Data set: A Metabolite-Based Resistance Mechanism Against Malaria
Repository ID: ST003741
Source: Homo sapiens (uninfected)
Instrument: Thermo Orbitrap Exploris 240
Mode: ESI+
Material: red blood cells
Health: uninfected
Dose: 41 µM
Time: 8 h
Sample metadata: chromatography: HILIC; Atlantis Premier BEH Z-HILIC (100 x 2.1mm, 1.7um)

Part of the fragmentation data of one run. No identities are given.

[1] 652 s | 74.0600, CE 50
mz_array = [46.0651, 74.0603]
intensity_array = [100, 6]

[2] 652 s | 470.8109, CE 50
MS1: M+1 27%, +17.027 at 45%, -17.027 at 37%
mz_array = [57.7676, 201.2553, 364.8643, 433.9036]
intensity_array = [92, 100, 100, 88]

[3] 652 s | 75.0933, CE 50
mz_array = [46.0650, 46.1720, 47.0683, 58.0637, 62.9044]
intensity_array = [81, 28, 100, 31, 30]

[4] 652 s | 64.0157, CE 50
mz_array = [61.0123]
intensity_array = [100]

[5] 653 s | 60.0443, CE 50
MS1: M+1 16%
mz_array = [42.0338, 43.0178, 50.7502, 60.0443]
intensity_array = [2, 36, 1, 100]

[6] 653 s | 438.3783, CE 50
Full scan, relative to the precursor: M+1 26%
mz_array = [56.2901, 88.1814, 94.2978, 127.0598, 129.2422]
intensity_array = [100, 77, 88, 83, 82]

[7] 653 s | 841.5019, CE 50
mz_array = [110.0715, 248.2828, 344.8058, 345.8586, 838.4449]
intensity_array = [100, 35, 43, 38, 32]

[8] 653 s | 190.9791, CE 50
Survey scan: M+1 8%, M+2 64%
mz_array = [72.3936, 79.1564, 96.9359, 143.5124, 144.8805]
intensity_array = [83, 99, 89, 100, 93]

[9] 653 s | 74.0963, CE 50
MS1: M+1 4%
mz_array = [46.0651, 74.0964]
intensity_array = [10, 100]

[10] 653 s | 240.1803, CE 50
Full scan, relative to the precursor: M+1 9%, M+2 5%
mz_array = [59.8232, 85.8000, 94.9228, 96.7379, 141.2264, 226.0560]
intensity_array = [100, 85, 96, 97, 93, 76]

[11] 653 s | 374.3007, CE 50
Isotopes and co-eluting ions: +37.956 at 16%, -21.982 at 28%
mz_array = [167.8863, 192.9757, 208.0474, 353.3814]
intensity_array = [93, 87, 100, 89]

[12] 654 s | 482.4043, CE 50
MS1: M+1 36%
mz_array = [72.9679, 85.0512, 91.0400, 282.7530, 382.1918, 456.8070]
intensity_array = [89, 99, 96, 100, 93, 92]

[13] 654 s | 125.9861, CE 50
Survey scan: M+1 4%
mz_array = [57.2889, 108.0445]
intensity_array = [21, 100]

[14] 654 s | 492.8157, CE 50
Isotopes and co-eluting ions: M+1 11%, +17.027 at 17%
mz_array = [53.9213, 57.9699, 65.0220, 119.1623, 238.0982, 347.8215]
intensity_array = [85, 80, 100, 76, 77, 90]

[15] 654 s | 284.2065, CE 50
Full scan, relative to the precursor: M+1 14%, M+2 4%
mz_array = [55.5158, 89.0600, 162.0401, 191.3242]
intensity_array = [78, 100, 86, 79]

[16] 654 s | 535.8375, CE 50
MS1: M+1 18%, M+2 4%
mz_array = [60.6257, 85.9185, 96.6663, 109.8952, 124.3249, 166.3766, 177.1516]
intensity_array = [91, 100, 81, 91, 92, 87, 92]

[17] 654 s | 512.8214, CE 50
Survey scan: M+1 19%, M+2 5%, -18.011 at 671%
mz_array = [64.1191, 68.7635, 244.6498, 485.2206]
intensity_array = [86, 100, 98, 98]

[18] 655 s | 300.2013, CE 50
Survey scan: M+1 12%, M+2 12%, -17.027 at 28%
mz_array = [54.0211, 89.0599, 107.8829, 153.0985]
intensity_array = [92, 100, 81, 72]

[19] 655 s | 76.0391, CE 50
mz_array = [55.0583, 69.3610, 76.0397]
intensity_array = [57, 64, 100]

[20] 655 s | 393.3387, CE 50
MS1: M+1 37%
mz_array = [236.1400, 281.0375, 322.2553, 324.1807]
intensity_array = [36, 29, 100, 29]

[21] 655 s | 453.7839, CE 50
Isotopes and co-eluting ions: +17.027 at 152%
mz_array = [50.1597, 50.6292, 53.0171, 121.2837, 297.9550]
intensity_array = [78, 100, 95, 89, 86]

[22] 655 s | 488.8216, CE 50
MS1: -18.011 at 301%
mz_array = [108.3107, 233.0336, 302.8159, 328.2120]
intensity_array = [92, 100, 99, 93]

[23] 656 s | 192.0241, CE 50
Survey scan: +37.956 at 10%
mz_array = [48.8663, 121.8680]
intensity_array = [88, 100]

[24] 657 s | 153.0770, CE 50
mz_array = [59.0597, 88.0578, 106.0683, 135.0667, 153.0773]
intensity_array = [8, 100, 18, 13, 6]

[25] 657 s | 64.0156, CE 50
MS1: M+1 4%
mz_array = [47.6606, 55.1147]
intensity_array = [100, 99]

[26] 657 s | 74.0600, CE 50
mz_array = [46.0651, 74.0601]
intensity_array = [100, 5]

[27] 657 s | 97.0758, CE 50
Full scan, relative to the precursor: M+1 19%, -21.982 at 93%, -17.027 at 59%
mz_array = [41.4857, 51.7048, 71.4129, 92.0074, 97.0761]
intensity_array = [9, 8, 7, 8, 100]

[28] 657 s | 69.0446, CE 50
mz_array = [46.8850, 69.0447]
intensity_array = [13, 100]

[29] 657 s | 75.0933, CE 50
mz_array = [41.4964, 46.0650, 46.5299, 47.0684, 60.6083, 73.0623]
intensity_array = [28, 69, 28, 100, 32, 31]

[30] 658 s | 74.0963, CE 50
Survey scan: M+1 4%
mz_array = [46.0650, 74.0963]
intensity_array = [12, 100]

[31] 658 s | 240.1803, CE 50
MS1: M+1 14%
mz_array = [54.2274, 58.8808, 66.9638, 79.0208, 82.4145, 94.8264, 185.6116]
intensity_array = [77, 80, 83, 86, 100, 84, 97]

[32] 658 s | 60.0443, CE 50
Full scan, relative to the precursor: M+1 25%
mz_array = [42.0338, 43.0178, 60.0443]
intensity_array = [2, 36, 100]

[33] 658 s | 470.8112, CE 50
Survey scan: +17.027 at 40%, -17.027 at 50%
mz_array = [65.1922, 76.2058, 106.6936, 107.7024, 177.2583]
intensity_array = [86, 97, 89, 100, 91]

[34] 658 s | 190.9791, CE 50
mz_array = [55.2195, 58.6895, 59.5678, 105.9630]
intensity_array = [76, 77, 68, 100]

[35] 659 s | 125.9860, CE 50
mz_array = [44.0720, 84.9601, 108.0441]
intensity_array = [22, 35, 100]

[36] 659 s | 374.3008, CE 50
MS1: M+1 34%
mz_array = [80.1783, 147.7463, 197.6242]
intensity_array = [94, 100, 96]

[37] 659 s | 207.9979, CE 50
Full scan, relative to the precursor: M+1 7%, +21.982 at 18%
mz_array = [49.7022, 69.1142, 90.7211, 111.0435, 122.8282, 131.5351, 160.8487]
intensity_array = [100, 99, 93, 96, 80, 94, 81]

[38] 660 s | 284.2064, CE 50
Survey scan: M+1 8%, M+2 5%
mz_array = [69.2036, 85.1717, 106.4926, 111.2669, 120.7114, 124.7341, 179.9839, 221.7730, 233.4218]
intensity_array = [82, 88, 76, 80, 100, 83, 81, 75, 85]

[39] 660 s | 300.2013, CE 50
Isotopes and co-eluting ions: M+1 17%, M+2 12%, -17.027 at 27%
mz_array = [83.9344, 89.0599, 107.9640, 122.9184, 131.9556, 251.2837, 295.9213]
intensity_array = [78, 100, 57, 57, 61, 68, 56]

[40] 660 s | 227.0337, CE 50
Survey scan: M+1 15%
mz_array = [59.9321, 90.8164, 104.3630, 108.6590]
intensity_array = [100, 92, 89, 91]

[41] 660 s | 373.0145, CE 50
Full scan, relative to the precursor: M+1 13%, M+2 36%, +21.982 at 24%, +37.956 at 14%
mz_array = [91.0401, 150.2094, 181.9728, 353.5002]
intensity_array = [63, 68, 100, 74]

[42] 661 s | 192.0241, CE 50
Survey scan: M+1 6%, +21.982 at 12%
mz_array = [45.0126, 54.9522, 89.0316, 93.9766]
intensity_array = [97, 100, 85, 96]

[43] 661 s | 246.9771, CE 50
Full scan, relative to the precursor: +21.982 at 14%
mz_array = [55.4079, 56.0729, 100.1356, 128.9882, 131.6523]
intensity_array = [74, 63, 80, 100, 65]

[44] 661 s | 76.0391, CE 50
mz_array = [56.7661, 58.0652, 61.3429, 63.6976, 76.0393]
intensity_array = [69, 76, 69, 59, 100]

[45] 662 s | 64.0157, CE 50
mz_array = [47.3844, 55.3716]
intensity_array = [100, 87]

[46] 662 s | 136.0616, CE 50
mz_array = [136.0617]
intensity_array = [100]

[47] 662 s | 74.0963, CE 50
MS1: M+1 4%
mz_array = [46.0650, 74.0964]
intensity_array = [11, 100]

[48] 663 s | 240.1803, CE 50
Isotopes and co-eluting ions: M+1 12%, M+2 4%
mz_array = [51.0042, 54.9559, 56.0212, 61.9028, 63.0244, 64.9658, 71.8927, 77.1098, 79.1063, 80.9142, 96.1233, 101.0466, 115.0753, 130.9071, 141.9574, 153.9421, 159.8941, 161.8347, 164.0951, 190.2382, 213.2465, 223.2464]
intensity_array = [75, 79, 80, 68, 69, 84, 71, 81, 74, 86, 78, 80, 72, 78, 70, 85, 100, 71, 68, 78, 70, 71]

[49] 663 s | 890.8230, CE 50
mz_array = [94.1298, 204.1178, 415.2588, 474.6965, 768.2209, 786.4703]
intensity_array = [88, 97, 81, 83, 100, 91]

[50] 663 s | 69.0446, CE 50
mz_array = [44.9318, 47.5039, 58.9676, 69.0446]
intensity_array = [13, 12, 12, 100]

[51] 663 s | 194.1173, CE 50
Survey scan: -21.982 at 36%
mz_array = [58.0651, 107.0493, 135.0440, 194.1171]
intensity_array = [33, 21, 100, 90]

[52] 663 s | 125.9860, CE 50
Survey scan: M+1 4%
mz_array = [48.7815, 62.3177, 84.9597, 93.4269, 108.0443]
intensity_array = [27, 21, 23, 23, 100]

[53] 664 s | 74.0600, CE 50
mz_array = [46.0651, 74.0600]
intensity_array = [100, 5]

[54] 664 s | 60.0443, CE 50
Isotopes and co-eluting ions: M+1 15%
mz_array = [42.0337, 43.0178, 60.0443]
intensity_array = [2, 39, 100]

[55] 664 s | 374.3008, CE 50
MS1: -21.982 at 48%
mz_array = [86.0119, 92.6303, 108.9549, 165.7777, 353.5180]
intensity_array = [100, 92, 78, 95, 84]

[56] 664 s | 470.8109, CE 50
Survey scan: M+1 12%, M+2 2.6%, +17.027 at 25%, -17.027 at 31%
mz_array = [52.0349, 56.9639, 104.0920, 305.1047, 345.9712]
intensity_array = [89, 99, 92, 97, 100]

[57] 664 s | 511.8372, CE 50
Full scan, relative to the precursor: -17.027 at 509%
mz_array = [83.3202, 94.9510, 106.2422, 106.7299, 142.4891]
intensity_array = [90, 100, 90, 94, 100]

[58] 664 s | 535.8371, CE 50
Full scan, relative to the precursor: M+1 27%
mz_array = [97.9564, 461.5400]
intensity_array = [100, 94]

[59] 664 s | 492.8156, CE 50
mz_array = [59.1768, 73.7376, 90.4245]
intensity_array = [91, 82, 100]

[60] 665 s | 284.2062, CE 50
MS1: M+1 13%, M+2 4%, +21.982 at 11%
mz_array = [53.9477, 73.1334]
intensity_array = [100, 91]

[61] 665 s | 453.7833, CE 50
mz_array = [60.1078, 60.5669, 144.2730, 158.4519, 258.6935, 405.9406]
intensity_array = [92, 100, 90, 94, 100, 92]

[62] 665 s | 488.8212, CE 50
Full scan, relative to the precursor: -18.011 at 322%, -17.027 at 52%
mz_array = [80.7462, 83.0348, 136.6867, 167.2685]
intensity_array = [100, 89, 85, 76]

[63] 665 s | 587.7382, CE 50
mz_array = [69.1322, 245.9648, 273.0774, 381.2083]
intensity_array = [84, 93, 86, 100]
